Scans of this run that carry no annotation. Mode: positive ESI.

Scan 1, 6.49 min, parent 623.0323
623.0320 100
558.0148 29
541.0054 7
540.0017 100
477.9847 38
475.9895 17
457.9774 8
455.9817 18
415.9644 13
413.9698 14
393.9636 17
351.9502 6
331.9424 14
289.9289 9

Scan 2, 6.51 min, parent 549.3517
547.4288 5
289.1262 6
272.1197 22
271.1152 100
193.0633 7
181.0609 7
109.0723 5

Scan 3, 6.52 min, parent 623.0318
623.0309 87
558.0145 24
541.0019 6
540.0021 100
477.9840 28
475.9893 14
457.9774 5
455.9828 12
415.9624 9
413.9723 9
393.9622 17
351.9519 6
331.9400 7
290.9118 5

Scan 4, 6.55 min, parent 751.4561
751.4528 29
655.4794 12
654.4816 42
653.4786 100
636.4624 6
635.4650 14
613.4774 11
599.4984 14
551.3628 5
457.2298 5
322.0683 6
218.0646 5
184.9603 5
86.0651 14

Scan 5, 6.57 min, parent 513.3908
234.1398 15
233.1370 81
216.1281 21
215.1244 100
205.1421 8
197.1132 12
188.1316 12
187.1275 55
173.1094 6
161.1084 8
159.0951 12
159.0568 7
145.0767 12
131.0601 11

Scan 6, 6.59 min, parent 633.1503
633.1508 100
631.4338 2
571.3840 3
357.0647 5
356.0657 2
215.1231 2
86.0641 3

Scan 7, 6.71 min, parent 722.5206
722.5201 100
720.4674 2
719.4617 3
623.4972 1
622.4917 3
621.4830 7
601.5157 1
600.5054 3
599.5016 6
468.2877 1
457.2248 1
439.2157 1
337.2580 1
120.9385 2

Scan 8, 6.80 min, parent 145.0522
145.0521 25
129.0210 13
128.0237 100
101.0107 8
91.0249 5

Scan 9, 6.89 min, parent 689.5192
689.5214 100
687.4911 4
687.4400 4
686.5184 5
686.4409 13
613.5011 4
549.4825 4
437.1905 4
337.2591 4
321.2292 5
176.0085 4
87.0703 5
86.0641 9

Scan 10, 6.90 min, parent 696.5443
601.5078 12
600.5058 34
599.5039 100
598.4925 17
597.4860 29
517.4728 15
516.4731 18
337.2617 19
277.2584 15
276.2516 46
263.2399 15
262.2387 84
245.2089 23
109.0742 10

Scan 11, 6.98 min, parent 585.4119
585.4108 83
555.3889 6
554.3871 45
553.3828 100
322.2322 14
321.2288 64
255.1197 9

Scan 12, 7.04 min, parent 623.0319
623.0314 100
558.0140 27
541.0020 7
540.0034 78
478.9814 5
477.9857 26
475.9868 15
457.9734 5
455.9834 17
415.9669 15
413.9677 7
393.9623 14
351.9505 6
331.9415 6

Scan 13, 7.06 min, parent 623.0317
623.0331 100
558.0143 26
541.0048 9
540.0034 82
477.9828 28
475.9875 16
457.9760 7
455.9835 15
415.9634 9
413.9688 11
395.9594 6
393.9636 17
351.9519 6
331.9422 9

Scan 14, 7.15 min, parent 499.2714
499.2693 100
497.3755 12
497.2651 6
441.2060 5
184.8645 4
172.0924 4
109.0737 6
105.0410 4
86.0652 30

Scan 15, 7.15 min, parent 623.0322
623.0321 100
558.0128 27
541.0090 12
540.0021 84
477.9849 29
475.9870 18
457.9772 6
455.9817 15
415.9681 13
413.9700 15
393.9582 18
351.9496 6
331.9425 10
145.0522 8

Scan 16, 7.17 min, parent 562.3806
560.5198 14
559.5115 25
311.3026 4
310.2981 8
282.2648 11
87.0704 6
86.0663 100

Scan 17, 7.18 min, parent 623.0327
623.0309 100
558.0137 27
541.0043 9
540.0040 77
495.9965 4
477.9858 27
475.9911 15
457.9726 4
455.9839 19
415.9668 7
413.9700 10
393.9652 18
331.9402 8
309.9384 5

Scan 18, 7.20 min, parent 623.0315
623.0320 100
558.0168 30
541.0067 11
540.0034 77
477.9835 29
475.9896 19
457.9755 4
455.9846 13
415.9684 9
413.9704 10
393.9630 16
353.9428 6
351.9508 4
331.9428 6

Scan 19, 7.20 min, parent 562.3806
560.5179 21
560.4659 7
559.5148 64
559.4237 6
559.3879 7
327.3279 24
310.2969 46
309.3120 7
299.2907 14
282.2656 45
281.2804 9
184.9551 5
87.0696 7
86.0661 100

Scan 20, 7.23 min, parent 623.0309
623.0333 100
558.0140 28
541.0086 10
540.0031 85
477.9851 34
475.9877 23
455.9839 12
415.9677 11
413.9674 10
393.9648 12
373.9529 6
351.9499 9
331.9425 7
289.9294 6

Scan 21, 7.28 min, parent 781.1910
781.1927 100
599.5088 3
356.0576 3
355.0529 3
185.0576 3
184.0525 65

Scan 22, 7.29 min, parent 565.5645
565.5600 6
328.3290 5
327.3275 18
312.3044 5
311.3022 18
310.2988 100
309.3143 16
299.2912 20
283.2690 15
282.2664 84
281.2814 14
86.0654 14

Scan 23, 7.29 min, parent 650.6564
566.5611 12
565.5665 19
327.3242 9
311.3020 7
310.3008 19
299.2861 7
282.2663 12
184.9570 6
184.8700 9
176.0433 6
132.9599 7
119.0553 7
86.0662 100
69.0385 7

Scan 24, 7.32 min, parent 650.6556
648.4072 5
565.5652 17
373.2215 5
327.3238 11
317.1971 13
310.2977 18
309.3169 5
299.2917 11
283.2649 7
282.2625 18
281.2835 8
184.9603 6
87.0712 9
86.0663 100

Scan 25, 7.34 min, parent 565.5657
565.5618 5
328.3296 8
327.3257 23
311.3015 20
310.2986 95
309.3146 20
299.2914 22
283.2705 22
282.2646 100
281.2805 18
86.0660 9

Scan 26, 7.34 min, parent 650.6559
648.4330 6
647.4275 7
566.5695 10
565.5620 20
328.3315 7
327.3274 7
317.2018 8
310.2955 11
309.3179 9
299.2893 10
282.2674 22
176.0410 6
87.0698 7
86.0657 100

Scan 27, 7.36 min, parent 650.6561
647.4235 5
566.5695 8
565.5659 14
327.3218 12
317.1971 10
310.2987 18
309.3141 5
300.2967 4
299.2929 10
282.2660 16
87.0670 5
86.0656 100

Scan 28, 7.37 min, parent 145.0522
145.0523 20
129.0222 17
128.0231 100
86.0649 5
77.0074 4

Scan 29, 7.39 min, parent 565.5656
565.5626 6
328.3315 5
327.3254 23
312.3086 4
311.3015 22
310.2988 99
309.3143 18
300.2979 5
299.2924 25
283.2675 20
282.2655 100
281.2805 19
86.0662 8

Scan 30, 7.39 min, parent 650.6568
647.4369 7
587.5418 8
566.5703 7
565.5660 17
327.3265 12
310.3014 15
299.2924 10
282.2618 16
221.0997 4
87.0695 11
86.0659 100

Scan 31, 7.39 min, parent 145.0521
145.0506 24
130.0164 5
129.0219 12
128.0238 100
121.9392 6
119.0202 8

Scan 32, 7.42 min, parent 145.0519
145.0515 36
131.9470 5
129.0236 31
128.0228 100
121.9394 11
105.0169 4
101.0110 15
98.0674 6
91.0231 5
86.0662 8
77.0071 6
62.8965 5

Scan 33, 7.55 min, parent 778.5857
778.5845 67
185.0546 5
184.0529 100

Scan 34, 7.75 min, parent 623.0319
623.0285 100
558.0107 22
541.0056 12
540.0027 84
477.9868 36
475.9895 13
455.9807 16
415.9698 12
413.9720 11
393.9631 25
351.9559 12
331.9476 10
176.0444 12
86.0657 21

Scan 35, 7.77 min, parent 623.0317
623.0310 100
558.0140 31
541.0023 13
540.0039 86
477.9851 27
475.9881 15
455.9828 20
413.9731 16
395.9567 7
393.9666 15
351.9506 10
331.9388 11
105.0420 6
86.0648 9

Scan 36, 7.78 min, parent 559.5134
559.5168 100
557.4848 7
557.4332 12
557.3847 5
437.1908 5
184.9592 8
184.8664 4
176.0437 14
172.0175 5
86.0680 18

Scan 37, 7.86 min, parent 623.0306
623.0300 98
621.4251 9
558.0135 27
540.9987 10
540.0023 100
477.9859 25
475.9870 19
455.9847 14
415.9634 7
393.9603 13
331.9420 10
292.9095 6
176.0442 9
86.0686 7

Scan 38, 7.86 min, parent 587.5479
587.5457 100
585.5215 4
469.1965 3
197.0600 4
184.9573 3
176.0491 3
162.0299 5
133.9943 4
122.0726 2
86.0648 3

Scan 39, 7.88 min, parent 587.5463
587.5479 100
585.4471 3
519.2607 3
339.1658 3
237.0922 3
192.9873 3
176.0436 3
175.0127 3
162.0109 2
90.9469 3

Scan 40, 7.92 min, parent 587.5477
587.5463 100
585.5266 3
247.0860 3
184.9585 12
176.0464 4
175.0113 5
133.9947 4
90.9492 3
86.0666 3

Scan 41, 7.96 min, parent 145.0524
145.0514 24
129.0248 15
128.0236 100
121.9382 11
101.0102 4
62.8962 11

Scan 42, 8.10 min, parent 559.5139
559.5149 100
557.4286 11
557.2814 3
346.8661 5
242.9259 7
191.0064 3
184.9574 12
176.0463 5
162.0283 9
161.9916 4
133.9921 3
86.0657 21

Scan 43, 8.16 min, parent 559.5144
559.5166 100
557.4369 18
184.9548 5
184.8670 6
176.0441 10
162.0273 8
133.9946 6
86.0677 8

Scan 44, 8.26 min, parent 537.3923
537.3914 100
535.3119 6
284.2666 4
282.2647 14
257.2489 4
256.2481 3
248.0762 3
200.9577 5
184.9582 15
184.8705 4
176.0457 14
176.0085 3
162.0288 15
86.0648 6

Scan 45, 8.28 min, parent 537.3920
537.3920 100
341.1988 7
311.2806 6
282.2654 11
281.2814 5
242.9269 5
204.0470 4
184.9610 12
176.0444 9
176.0084 5
162.0294 10
119.0610 5
90.9458 3
86.0650 5

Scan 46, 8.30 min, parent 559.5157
559.5146 100
557.4378 13
242.9180 4
226.9443 4
218.0571 5
216.9016 5
210.0358 3
184.9593 19
176.0445 15
162.0266 7
133.9942 5
86.0652 10

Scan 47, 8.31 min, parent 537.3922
537.3924 100
535.2952 2
341.1975 3
315.1170 2
299.2899 3
283.2682 3
282.2632 7
281.2797 3
242.9226 2
184.9584 8
176.0474 5
162.0272 3
123.0142 2
107.9399 2

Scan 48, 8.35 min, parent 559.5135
559.5151 100
557.4979 9
557.4385 10
242.9221 5
210.0344 4
198.9683 3
192.9886 4
191.0474 3
184.9590 6
176.0434 8
162.0293 5
133.9930 7
123.0157 4
86.0641 7

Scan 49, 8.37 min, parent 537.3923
537.3911 100
535.3465 6
471.7878 6
341.1889 6
299.2956 7
289.2361 6
283.2651 9
282.2658 36
281.2802 12
184.9580 13
184.8676 8
176.0455 11
162.0288 7
122.0736 6

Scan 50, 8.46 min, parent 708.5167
706.5109 8
664.4609 31
663.4529 80
609.3999 7
608.3947 46
607.3898 87
552.3285 38
551.3260 100
496.2659 19
495.2638 92
439.2005 13
176.0431 15
162.0286 7
86.0651 11

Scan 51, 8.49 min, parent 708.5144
708.5223 4
705.5130 5
665.4625 13
664.4580 41
663.4551 82
609.4002 11
608.3957 32
607.3914 94
553.3267 6
552.3320 39
551.3262 100
496.2655 26
495.2613 65
439.1986 13

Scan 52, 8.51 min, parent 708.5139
665.4587 7
664.4578 35
663.4515 74
609.3972 10
608.3942 35
607.3895 90
553.3327 8
552.3302 37
551.3255 100
496.2665 20
495.2622 76
439.1963 17
176.0417 4

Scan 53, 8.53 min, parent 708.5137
664.4559 34
663.4525 72
608.3919 37
607.3916 95
553.3346 8
552.3306 27
551.3266 100
496.2623 23
495.2605 74
439.1957 12
437.1865 9
184.9571 9
176.0445 20
86.0644 12

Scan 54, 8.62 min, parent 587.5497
587.5475 100
447.2389 3
339.1940 3
315.1125 3
267.0906 3
212.9953 3
204.0423 4
184.9564 7
181.0615 3
176.0469 9
163.0395 3
162.0269 5
133.9939 3

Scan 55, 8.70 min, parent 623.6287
622.0289 100
540.0010 13
299.2924 4
282.2675 7
86.0662 22

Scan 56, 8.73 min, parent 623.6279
622.0281 100
540.0045 10
299.2930 8
282.2653 14
184.9580 4
86.0660 30

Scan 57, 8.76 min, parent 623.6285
622.0290 100
540.0026 11
477.9886 4
282.2654 5
86.0660 11

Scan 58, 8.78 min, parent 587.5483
587.5474 100
488.9636 2
338.1725 3
297.1132 2
204.0373 2
192.9919 5
190.0244 2
184.9584 6
182.9430 2
176.0459 11
162.9779 2
162.0266 2
133.9922 2
86.0639 3

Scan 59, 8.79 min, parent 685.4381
685.4323 100
683.4338 55
616.5068 4
615.4874 4
346.9596 6
338.0502 10
298.0103 4
226.9330 5
216.9018 4
176.0432 11
175.0128 4
162.0271 6
133.9978 4

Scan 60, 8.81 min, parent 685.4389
685.4344 100
683.6247 6
683.4365 81
616.5051 7
615.4997 9
312.0274 7
295.9878 6
210.0296 7
203.0172 5
191.0074 5
184.9579 6
176.0488 12
172.0125 5
162.0286 5

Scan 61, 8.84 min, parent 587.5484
587.5478 100
585.5327 5
585.3910 3
519.2588 3
459.3190 4
338.0504 4
269.9749 3
202.0609 3
192.9885 4
184.9587 8
176.0445 12
162.0272 3

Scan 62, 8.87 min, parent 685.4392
685.4394 100
683.6478 5
683.4366 57
438.1921 10
437.1985 5
346.9554 6
343.2116 9
338.0455 6
242.9206 7
184.9619 12
176.0477 8
162.0276 9
134.9738 6
133.9945 11

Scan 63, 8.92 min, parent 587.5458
587.5471 100
471.2992 3
359.2116 2
352.0730 2
317.1916 2
295.9939 3
237.0964 2
184.9592 11
176.0437 15
175.0110 2
173.9980 2
164.9892 3
162.0287 3
158.9387 5

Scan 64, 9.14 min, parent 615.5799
615.5804 100
613.3577 2
501.1983 3
341.1981 2
254.9624 2
242.9210 2
226.9343 4
204.9825 2
184.9583 6
176.0438 6
176.0050 3
162.0284 3
158.9442 3
133.9923 3

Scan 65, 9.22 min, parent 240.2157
240.2146 22
199.2065 12
198.2026 100
143.9503 6
137.0769 6
128.1183 7
97.0706 8
95.0556 8
86.0642 7
83.0555 11
81.0395 9

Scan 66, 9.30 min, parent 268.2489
268.2498 20
227.2355 9
226.2352 100
209.0602 6
186.2007 8
136.0368 8
95.0561 5
83.0545 4

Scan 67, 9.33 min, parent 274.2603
274.2602 100
256.2458 11
254.2347 9
230.1231 7
206.9573 5
188.8678 6
106.0554 5
105.0433 6
88.0436 7

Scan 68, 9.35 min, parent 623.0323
623.0313 100
558.0143 25
541.0059 10
540.0035 92
477.9841 38
475.9892 20
457.9801 5
455.9814 18
415.9647 14
413.9673 12
393.9620 14
331.9419 8

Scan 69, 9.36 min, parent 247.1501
230.8752 6
189.0902 5
165.0919 8
148.0628 18
145.9409 14
137.9430 6
135.9459 21
125.0635 10
124.0605 100
120.9410 6
118.9491 9
117.9330 9
112.0845 6
107.0319 5

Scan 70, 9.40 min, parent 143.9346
129.0196 16
128.0234 100
126.9419 6
121.9390 6
118.9386 10
116.9440 14
101.9311 5
62.8953 10

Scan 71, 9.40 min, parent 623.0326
623.0316 100
558.0137 25
541.0054 9
540.0030 89
478.9864 4
477.9837 33
475.9904 17
455.9805 13
415.9641 10
413.9692 10
393.9604 14
351.9529 6
331.9419 10
289.9282 6

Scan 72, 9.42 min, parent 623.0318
623.0319 100
558.0168 32
541.0082 9
540.0033 97
477.9856 36
475.9900 20
455.9839 19
415.9652 14
413.9679 15
393.9602 19
373.9572 7
351.9504 9
331.9412 7
289.9286 7

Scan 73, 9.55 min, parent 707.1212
645.0108 12
644.0098 61
622.0267 8
87.0684 8
86.0659 100

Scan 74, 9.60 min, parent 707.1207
645.0156 12
644.0092 69
622.0275 11
86.0661 100

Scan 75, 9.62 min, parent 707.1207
645.0123 14
644.0099 81
622.0267 12
87.0692 6
86.0660 100

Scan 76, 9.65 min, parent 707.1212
645.0136 13
644.0106 79
622.0324 12
86.0656 100

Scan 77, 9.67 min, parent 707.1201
646.0175 6
645.0125 18
644.0093 92
622.0421 10
87.0684 10
86.0660 100

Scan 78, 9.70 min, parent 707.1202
646.0380 5
645.0136 18
644.0118 100
622.0287 16
87.0684 7
86.0660 84

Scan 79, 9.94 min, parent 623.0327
623.0318 100
558.0152 30
541.0070 10
540.0042 94
477.9841 31
475.9889 20
457.9796 7
455.9813 15
415.9655 10
413.9690 12
393.9627 18
351.9498 9
331.9422 10
289.9308 6

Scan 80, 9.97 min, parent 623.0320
623.0311 99
558.0146 35
541.0066 12
540.0040 100
477.9844 38
475.9879 19
457.9796 7
455.9830 18
415.9649 12
413.9684 15
393.9617 21
351.9519 8
331.9435 8
289.9296 10

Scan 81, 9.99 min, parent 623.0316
623.0317 100
558.0148 28
541.0062 9
540.0032 95
477.9828 33
475.9886 18
455.9806 17
415.9653 12
413.9707 9
393.9631 20
351.9494 8
333.9361 4
331.9434 10
289.9296 5

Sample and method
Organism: Lactarius luculentus var. laetus
Instrument: impact HD
Material: mushroom fruiting body tissue
Extract: methanol
Setting: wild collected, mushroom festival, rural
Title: Mount Pisgah Mushrooms 2019 Samples
